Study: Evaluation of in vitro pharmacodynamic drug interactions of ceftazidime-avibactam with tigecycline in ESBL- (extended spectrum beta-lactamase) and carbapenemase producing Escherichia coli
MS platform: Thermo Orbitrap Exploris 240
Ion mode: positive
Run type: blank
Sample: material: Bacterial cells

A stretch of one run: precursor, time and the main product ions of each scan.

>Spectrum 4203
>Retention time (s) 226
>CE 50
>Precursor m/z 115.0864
Ion m/z	RelativeIntensity
43.4589	30
63.1479	30
70.0650	999
89.2628	27
104.0141	29
115.0869	83

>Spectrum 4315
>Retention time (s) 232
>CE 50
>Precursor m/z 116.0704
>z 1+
Ion m/z	RelativeIntensity
70.0651	999
116.0705	203

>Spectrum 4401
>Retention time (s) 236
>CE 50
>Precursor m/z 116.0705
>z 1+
Ion m/z	RelativeIntensity
70.0650	999
116.0705	228

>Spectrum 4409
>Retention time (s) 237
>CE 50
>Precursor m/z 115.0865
Ion m/z	RelativeIntensity
64.9165	29
70.0650	999
75.0589	31
97.0757	39
115.0868	77

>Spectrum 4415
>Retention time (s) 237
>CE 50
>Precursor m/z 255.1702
Ion m/z	RelativeIntensity
57.9905	391
70.0651	697
86.0965	999
210.1307	489
220.0812	379

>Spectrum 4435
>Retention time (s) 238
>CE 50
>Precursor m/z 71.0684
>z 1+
Ion m/z	RelativeIntensity
44.0498	59
71.0684	999

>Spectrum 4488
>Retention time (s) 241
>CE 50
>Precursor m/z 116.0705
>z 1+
Ion m/z	RelativeIntensity
70.0650	999
116.0705	218

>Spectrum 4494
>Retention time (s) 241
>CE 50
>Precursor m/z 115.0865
Ion m/z	RelativeIntensity
40.6876	32
43.1726	33
44.2032	28
50.3348	26
70.0650	999
101.2599	29
111.6198	27
115.0865	84

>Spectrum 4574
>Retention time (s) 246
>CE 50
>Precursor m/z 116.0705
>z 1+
Ion m/z	RelativeIntensity
70.0650	999
116.0705	225

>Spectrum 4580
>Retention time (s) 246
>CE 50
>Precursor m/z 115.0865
Ion m/z	RelativeIntensity
70.0650	999
97.0769	38
107.1040	32
109.0503	28
115.0867	93

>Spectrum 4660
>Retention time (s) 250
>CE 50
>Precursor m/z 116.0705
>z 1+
Ion m/z	RelativeIntensity
70.0650	999
116.0706	229

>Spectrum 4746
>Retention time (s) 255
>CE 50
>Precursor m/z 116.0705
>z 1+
Ion m/z	RelativeIntensity
70.0650	999
116.0705	225
